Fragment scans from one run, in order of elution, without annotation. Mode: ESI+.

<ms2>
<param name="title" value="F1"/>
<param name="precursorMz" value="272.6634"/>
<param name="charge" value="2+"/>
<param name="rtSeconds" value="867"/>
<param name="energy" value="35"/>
<moz>183.113 129.102 329.192 84.081 203.734 304.880 175.119 212.095 82.746 486.905</moz>
<int>999 688 411 379 366 315 308 251 128 126</int>
</ms2>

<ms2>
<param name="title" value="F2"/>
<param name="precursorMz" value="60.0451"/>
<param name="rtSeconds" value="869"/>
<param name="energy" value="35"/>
<moz>59.061 60.056 60.045 60.064 60.082 60.058</moz>
<int>999 66 66 41 22 10</int>
</ms2>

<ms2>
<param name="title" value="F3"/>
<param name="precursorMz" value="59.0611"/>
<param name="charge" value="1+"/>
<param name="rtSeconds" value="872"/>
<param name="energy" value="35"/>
<moz>59.061 58.066 59.087</moz>
<int>999 8 6</int>
</ms2>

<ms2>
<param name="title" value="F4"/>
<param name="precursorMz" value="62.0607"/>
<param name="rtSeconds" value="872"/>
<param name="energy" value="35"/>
<moz>62.061 56.230 55.549 55.251 51.778 55.609 53.691 57.405 52.777 55.604</moz>
<int>999 104 99 97 96 95 95 95 93 89</int>
</ms2>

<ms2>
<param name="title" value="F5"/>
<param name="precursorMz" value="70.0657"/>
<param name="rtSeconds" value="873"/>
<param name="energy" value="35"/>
<moz>70.066 68.050</moz>
<int>999 18</int>
</ms2>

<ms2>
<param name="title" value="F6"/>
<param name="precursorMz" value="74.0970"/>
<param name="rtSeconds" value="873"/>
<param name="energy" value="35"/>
<moz>74.097 56.050 57.071 67.251 62.156 51.751 64.511 69.973 68.794 67.214</moz>
<int>999 61 29 21 20 16 16 15 15 15</int>
</ms2>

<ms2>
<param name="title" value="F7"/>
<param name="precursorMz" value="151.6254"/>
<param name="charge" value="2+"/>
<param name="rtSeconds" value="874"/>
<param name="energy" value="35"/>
<moz>151.626 59.074 58.066 128.623 114.128 74.061 84.081 60.082 89.060 129.124</moz>
<int>999 267 230 174 68 42 29 23 20 20</int>
</ms2>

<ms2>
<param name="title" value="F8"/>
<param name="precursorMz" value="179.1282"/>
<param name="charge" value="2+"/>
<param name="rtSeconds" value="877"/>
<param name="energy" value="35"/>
<moz>84.081 229.155 228.170 147.612 152.071 179.128 107.071 206.490 206.480 67.219</moz>
<int>999 767 690 663 376 261 257 238 236 231</int>
</ms2>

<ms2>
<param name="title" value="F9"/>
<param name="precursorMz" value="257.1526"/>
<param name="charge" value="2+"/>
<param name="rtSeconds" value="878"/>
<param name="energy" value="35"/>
<moz>197.128 212.095 198.132 169.134 239.151 129.102 84.081 196.145 223.108 70.066</moz>
<int>999 371 239 190 152 100 66 43 41 40</int>
</ms2>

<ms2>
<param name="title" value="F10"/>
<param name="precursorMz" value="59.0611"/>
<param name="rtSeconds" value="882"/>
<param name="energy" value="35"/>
<moz>59.061 58.066 59.087 59.035 59.036</moz>
<int>999 9 8 7 5</int>
</ms2>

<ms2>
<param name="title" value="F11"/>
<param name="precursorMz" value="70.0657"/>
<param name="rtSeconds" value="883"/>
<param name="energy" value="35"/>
<moz>70.066 68.050</moz>
<int>999 12</int>
</ms2>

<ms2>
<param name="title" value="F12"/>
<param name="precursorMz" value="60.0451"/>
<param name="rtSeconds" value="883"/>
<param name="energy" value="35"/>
<moz>59.061 60.045 60.056 60.064 60.082 60.058</moz>
<int>999 68 47 40 16 13</int>
</ms2>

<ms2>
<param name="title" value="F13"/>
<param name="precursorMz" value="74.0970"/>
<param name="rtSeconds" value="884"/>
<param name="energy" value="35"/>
<moz>74.097 56.050 57.071 69.684 67.139 67.125 64.628 59.929 67.250 56.575</moz>
<int>999 57 25 21 21 20 18 17 17 16</int>
</ms2>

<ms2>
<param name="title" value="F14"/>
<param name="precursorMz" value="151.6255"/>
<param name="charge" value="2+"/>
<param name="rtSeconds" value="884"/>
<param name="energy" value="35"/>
<moz>151.626 59.074 58.066 128.623 114.128 89.060 84.081 69.957 67.136 123.092</moz>
<int>999 292 223 98 70 46 45 41 40 39</int>
</ms2>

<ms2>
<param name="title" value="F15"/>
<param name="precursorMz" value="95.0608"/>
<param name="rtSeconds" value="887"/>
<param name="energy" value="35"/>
<moz>95.061 68.050 55.622 79.568 53.709 62.183 55.524 53.614</moz>
<int>999 210 67 47 45 42 40 39</int>
</ms2>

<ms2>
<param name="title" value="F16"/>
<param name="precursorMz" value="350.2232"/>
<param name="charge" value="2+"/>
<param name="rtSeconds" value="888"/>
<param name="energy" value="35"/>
<moz>72.081 350.224 300.689 129.102 84.081 234.170 187.108 304.868 67.114 356.264</moz>
<int>999 970 420 416 374 370 310 307 253 244</int>
</ms2>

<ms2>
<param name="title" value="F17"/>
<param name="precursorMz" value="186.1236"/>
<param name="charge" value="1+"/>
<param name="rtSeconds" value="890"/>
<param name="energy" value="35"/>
<moz>169.097 186.124 113.035 85.040 84.081 141.102 170.100 70.066 168.066 88.022</moz>
<int>999 417 287 191 132 106 43 27 24 22</int>
</ms2>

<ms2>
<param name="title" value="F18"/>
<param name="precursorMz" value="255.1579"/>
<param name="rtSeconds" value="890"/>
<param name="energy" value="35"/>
<moz>195.113 194.129 196.116 167.118 237.134 125.071 166.134 168.121 98.060 197.128</moz>
<int>999 325 215 137 49 46 34 24 24 24</int>
</ms2>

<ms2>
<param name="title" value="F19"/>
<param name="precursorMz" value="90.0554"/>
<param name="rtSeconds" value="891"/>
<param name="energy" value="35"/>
<moz>72.081 72.045 58.999</moz>
<int>999 767 128</int>
</ms2>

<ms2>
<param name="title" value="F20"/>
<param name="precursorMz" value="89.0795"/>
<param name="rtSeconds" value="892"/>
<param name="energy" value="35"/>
<moz>89.080 72.045 70.066 72.081 83.063</moz>
<int>999 798 508 435 59</int>
</ms2>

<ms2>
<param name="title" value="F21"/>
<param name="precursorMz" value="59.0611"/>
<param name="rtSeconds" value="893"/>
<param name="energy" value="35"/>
<moz>59.061 58.066 59.087</moz>
<int>999 6 5</int>
</ms2>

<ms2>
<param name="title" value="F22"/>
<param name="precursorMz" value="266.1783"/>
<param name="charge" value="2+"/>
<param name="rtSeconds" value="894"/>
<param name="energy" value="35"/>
<moz>202.131 114.607 84.081 104.107 197.128 100.076 266.178 403.255 110.072 129.102</moz>
<int>999 808 618 408 366 345 310 306 266 239</int>
</ms2>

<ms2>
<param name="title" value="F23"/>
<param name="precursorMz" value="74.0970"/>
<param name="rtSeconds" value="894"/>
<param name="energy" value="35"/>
<moz>74.097 56.050 67.193 64.578 67.166 64.584 51.564 69.879 67.049 62.148</moz>
<int>999 42 24 21 19 18 17 17 17 17</int>
</ms2>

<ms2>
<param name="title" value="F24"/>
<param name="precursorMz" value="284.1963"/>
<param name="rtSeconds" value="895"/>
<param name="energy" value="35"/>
<moz>239.139 70.066 193.133 69.926 69.929 75.993 226.156 265.233 113.068 127.167</moz>
<int>999 919 439 353 352 348 339 327 303 281</int>
</ms2>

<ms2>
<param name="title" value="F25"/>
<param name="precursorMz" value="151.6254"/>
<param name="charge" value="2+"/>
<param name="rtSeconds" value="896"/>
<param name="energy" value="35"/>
<moz>151.625 59.074 58.066 128.623 89.060 114.128 69.794 64.503 59.611 298.368</moz>
<int>999 318 218 177 110 107 88 85 74 73</int>
</ms2>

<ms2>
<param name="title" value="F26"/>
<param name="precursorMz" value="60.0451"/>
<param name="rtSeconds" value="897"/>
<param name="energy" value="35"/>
<moz>59.061 60.045 60.056 60.064 60.082 60.058 59.087 59.035</moz>
<int>999 68 51 40 18 12 7 5</int>
</ms2>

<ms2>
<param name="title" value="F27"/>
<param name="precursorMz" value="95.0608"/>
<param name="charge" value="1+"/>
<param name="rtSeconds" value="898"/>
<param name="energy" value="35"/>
<moz>95.061 68.050 58.152 70.043 76.147 67.247 64.714 64.112 67.267 70.201</moz>
<int>999 172 32 27 26 25 23 22 21 20</int>
</ms2>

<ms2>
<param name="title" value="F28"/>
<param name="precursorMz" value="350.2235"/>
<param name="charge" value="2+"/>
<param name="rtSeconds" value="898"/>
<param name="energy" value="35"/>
<moz>72.081 350.223 300.689 234.170 291.684 356.265 84.081 304.870 301.190 129.102</moz>
<int>999 879 715 526 316 291 256 220 211 185</int>
</ms2>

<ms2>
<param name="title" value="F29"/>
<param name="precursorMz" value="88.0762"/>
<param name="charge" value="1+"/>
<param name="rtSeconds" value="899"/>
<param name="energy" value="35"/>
<moz>88.076 70.066 72.045</moz>
<int>999 69 13</int>
</ms2>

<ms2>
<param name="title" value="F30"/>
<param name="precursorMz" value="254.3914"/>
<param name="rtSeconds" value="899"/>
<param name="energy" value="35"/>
<moz>195.113 194.129 167.118 196.116 237.134 125.071 166.134</moz>
<int>999 253 111 69 60 30 24</int>
</ms2>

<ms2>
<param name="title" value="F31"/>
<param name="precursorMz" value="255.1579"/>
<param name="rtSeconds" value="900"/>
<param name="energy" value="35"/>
<moz>195.113 194.129 196.116 167.118 237.134 125.071 98.061 166.134 70.066</moz>
<int>999 238 195 124 47 40 25 23 20</int>
</ms2>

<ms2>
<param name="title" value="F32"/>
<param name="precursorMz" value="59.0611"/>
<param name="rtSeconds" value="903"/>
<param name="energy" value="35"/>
<moz>59.061 59.087</moz>
<int>999 6</int>
</ms2>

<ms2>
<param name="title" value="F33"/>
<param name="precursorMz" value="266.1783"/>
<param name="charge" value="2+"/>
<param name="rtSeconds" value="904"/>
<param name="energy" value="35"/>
<moz>202.131 110.072 114.607 84.081 249.135 129.102 266.179 403.255 100.076 197.128</moz>
<int>999 970 847 772 757 629 445 391 368 304</int>
</ms2>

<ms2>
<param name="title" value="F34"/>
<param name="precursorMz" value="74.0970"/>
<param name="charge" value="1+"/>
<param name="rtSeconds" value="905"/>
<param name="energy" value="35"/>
<moz>74.097 56.050 60.067 64.871 64.913 67.372 56.441 57.863 60.078 64.892</moz>
<int>999 61 20 20 19 17 16 16 16 16</int>
</ms2>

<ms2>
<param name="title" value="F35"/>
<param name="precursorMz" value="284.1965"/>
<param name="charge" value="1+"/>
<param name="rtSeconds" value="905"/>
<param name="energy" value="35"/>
<moz>239.139 70.066 193.133 76.100 208.873 203.150 69.894 69.925 67.084 237.099</moz>
<int>999 727 577 493 454 435 432 419 414 390</int>
</ms2>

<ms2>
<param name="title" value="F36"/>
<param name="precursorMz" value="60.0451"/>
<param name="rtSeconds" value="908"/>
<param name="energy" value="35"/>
<moz>59.061 60.045 60.056 60.064 60.082 60.058</moz>
<int>999 74 69 42 17 13</int>
</ms2>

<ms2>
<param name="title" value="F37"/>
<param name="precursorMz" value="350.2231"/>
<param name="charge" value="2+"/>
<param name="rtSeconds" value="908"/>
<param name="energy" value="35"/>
<moz>300.689 72.081 350.223 291.684 234.171 301.191 84.081 339.238 327.221 467.334</moz>
<int>999 821 785 359 301 253 248 200 197 179</int>
</ms2>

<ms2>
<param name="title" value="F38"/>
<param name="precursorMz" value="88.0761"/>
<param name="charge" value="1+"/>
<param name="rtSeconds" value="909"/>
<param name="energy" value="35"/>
<moz>88.076 70.066 72.045 73.052 65.001</moz>
<int>999 78 13 9 6</int>
</ms2>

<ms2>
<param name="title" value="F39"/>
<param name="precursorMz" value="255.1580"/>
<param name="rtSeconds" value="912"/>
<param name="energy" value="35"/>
<moz>195.113 194.129 196.116 167.118 237.135 125.071</moz>
<int>999 205 183 96 62 33</int>
</ms2>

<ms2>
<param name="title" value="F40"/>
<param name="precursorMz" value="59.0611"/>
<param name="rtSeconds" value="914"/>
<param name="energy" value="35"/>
<moz>59.061</moz>
<int>999</int>
</ms2>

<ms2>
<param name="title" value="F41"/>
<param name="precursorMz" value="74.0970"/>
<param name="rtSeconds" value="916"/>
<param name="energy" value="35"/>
<moz>74.097 56.050 51.776 70.832 62.205 59.807 54.024</moz>
<int>999 77 18 16 15 15 15</int>
</ms2>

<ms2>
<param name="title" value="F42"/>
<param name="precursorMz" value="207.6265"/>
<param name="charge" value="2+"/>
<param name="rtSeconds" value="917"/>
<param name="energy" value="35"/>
<moz>84.045 84.081 175.119 207.627 86.061 225.043 143.597 70.066 149.060 258.144</moz>
<int>999 785 648 611 387 358 264 261 259 257</int>
</ms2>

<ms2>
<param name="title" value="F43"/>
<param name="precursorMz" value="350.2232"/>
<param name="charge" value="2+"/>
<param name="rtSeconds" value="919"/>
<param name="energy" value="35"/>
<moz>350.224 72.081 300.689 327.221 84.081 304.874 234.171 291.684 129.102 301.191</moz>
<int>999 821 781 389 372 348 286 263 251 250</int>
</ms2>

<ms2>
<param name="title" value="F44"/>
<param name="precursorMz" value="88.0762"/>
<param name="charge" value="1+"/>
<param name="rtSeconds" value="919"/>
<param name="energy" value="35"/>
<moz>88.076 70.066 72.045 64.965 53.895</moz>
<int>999 69 15 8 5</int>
</ms2>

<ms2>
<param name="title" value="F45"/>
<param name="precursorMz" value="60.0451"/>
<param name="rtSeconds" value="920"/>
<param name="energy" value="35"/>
<moz>59.061 60.045 60.056 60.064 60.082 60.058</moz>
<int>999 65 53 34 15 10</int>
</ms2>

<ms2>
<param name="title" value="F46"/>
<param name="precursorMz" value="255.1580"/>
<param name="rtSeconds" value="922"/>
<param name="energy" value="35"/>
<moz>195.113 196.116 194.129 167.118 237.134 125.071 98.060 168.122</moz>
<int>999 203 164 112 49 45 23 20</int>
</ms2>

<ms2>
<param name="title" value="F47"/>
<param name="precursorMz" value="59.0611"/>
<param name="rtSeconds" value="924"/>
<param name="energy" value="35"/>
<moz>59.061</moz>
<int>999</int>
</ms2>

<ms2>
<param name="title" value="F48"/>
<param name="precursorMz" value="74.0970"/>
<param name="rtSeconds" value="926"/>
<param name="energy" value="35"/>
<moz>74.097 56.050 61.588 61.632 64.122 52.092 55.662 70.048 52.378 58.082</moz>
<int>999 63 21 20 18 17 17 17 16 15</int>
</ms2>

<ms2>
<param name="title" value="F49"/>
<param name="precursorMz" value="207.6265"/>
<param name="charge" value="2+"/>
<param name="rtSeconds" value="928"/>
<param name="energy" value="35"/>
<moz>84.045 175.119 207.627 84.081 129.102 143.597 286.188 199.113 70.066 102.055</moz>
<int>999 999 585 487 461 259 252 244 207 168</int>
</ms2>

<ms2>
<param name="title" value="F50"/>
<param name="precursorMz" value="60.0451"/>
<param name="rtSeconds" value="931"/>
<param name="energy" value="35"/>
<moz>59.061 60.045 60.056 60.065 60.082 60.058 59.086 59.035</moz>
<int>999 81 52 33 19 16 7 7</int>
</ms2>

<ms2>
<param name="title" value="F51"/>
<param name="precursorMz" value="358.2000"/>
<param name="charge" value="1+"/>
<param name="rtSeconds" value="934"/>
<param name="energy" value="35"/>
<moz>212.095 191.077</moz>
<int>999 31</int>
</ms2>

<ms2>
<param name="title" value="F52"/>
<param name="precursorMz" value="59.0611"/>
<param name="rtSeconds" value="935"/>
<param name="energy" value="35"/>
<moz>59.061 58.066 59.030</moz>
<int>999 5 5</int>
</ms2>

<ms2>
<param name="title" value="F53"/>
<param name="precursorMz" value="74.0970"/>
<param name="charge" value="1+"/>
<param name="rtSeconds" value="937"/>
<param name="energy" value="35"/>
<moz>74.097 56.050 64.586 67.230 69.911 62.126 69.967 69.828 58.029 61.430</moz>
<int>999 34 18 18 17 17 17 17 16 16</int>
</ms2>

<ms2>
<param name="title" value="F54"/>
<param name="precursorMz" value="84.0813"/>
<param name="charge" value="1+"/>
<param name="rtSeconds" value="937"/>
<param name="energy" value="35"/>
<moz>84.081 56.050 67.055 55.055 82.066</moz>
<int>999 142 17 15 6</int>
</ms2>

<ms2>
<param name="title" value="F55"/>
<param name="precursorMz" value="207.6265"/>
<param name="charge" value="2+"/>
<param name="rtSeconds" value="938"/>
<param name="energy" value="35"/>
<moz>84.045 84.081 175.119 207.627 129.102 70.066 225.043 286.188 286.152 112.087</moz>
<int>999 967 719 684 368 311 280 273 247 243</int>
</ms2>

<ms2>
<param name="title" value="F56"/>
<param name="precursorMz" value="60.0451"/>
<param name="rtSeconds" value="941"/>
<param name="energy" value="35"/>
<moz>59.061 60.045 60.056 60.065 60.082 60.058</moz>
<int>999 73 54 34 13 11</int>
</ms2>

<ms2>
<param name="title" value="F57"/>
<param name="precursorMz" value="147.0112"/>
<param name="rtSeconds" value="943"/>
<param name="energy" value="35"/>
<moz>84.081 130.086</moz>
<int>999 330</int>
</ms2>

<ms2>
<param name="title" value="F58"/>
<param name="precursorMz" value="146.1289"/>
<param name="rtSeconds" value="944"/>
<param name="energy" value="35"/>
<moz>84.081 130.086 57.765 105.229</moz>
<int>999 390 22 20</int>
</ms2>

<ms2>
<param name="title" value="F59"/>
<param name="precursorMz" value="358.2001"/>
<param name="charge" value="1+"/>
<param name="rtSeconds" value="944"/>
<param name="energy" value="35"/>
<moz>212.095 213.099</moz>
<int>999 23</int>
</ms2>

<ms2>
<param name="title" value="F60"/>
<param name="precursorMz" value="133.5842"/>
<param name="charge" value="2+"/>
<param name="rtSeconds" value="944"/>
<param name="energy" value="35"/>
<moz>70.066 116.071 195.088 98.060 110.072 55.055 167.093 207.088 193.072 125.071</moz>
<int>999 717 563 290 269 219 196 163 134 116</int>
</ms2>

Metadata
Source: Bacteroides fragilis
Acquired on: Thermo Q-Exactive HF
Method: HILIC-HRMS
Strain: ATCC 25285
Treatment: 13C-labelled inulin tracer
Time: 24 h
Material: microbial cells
Sample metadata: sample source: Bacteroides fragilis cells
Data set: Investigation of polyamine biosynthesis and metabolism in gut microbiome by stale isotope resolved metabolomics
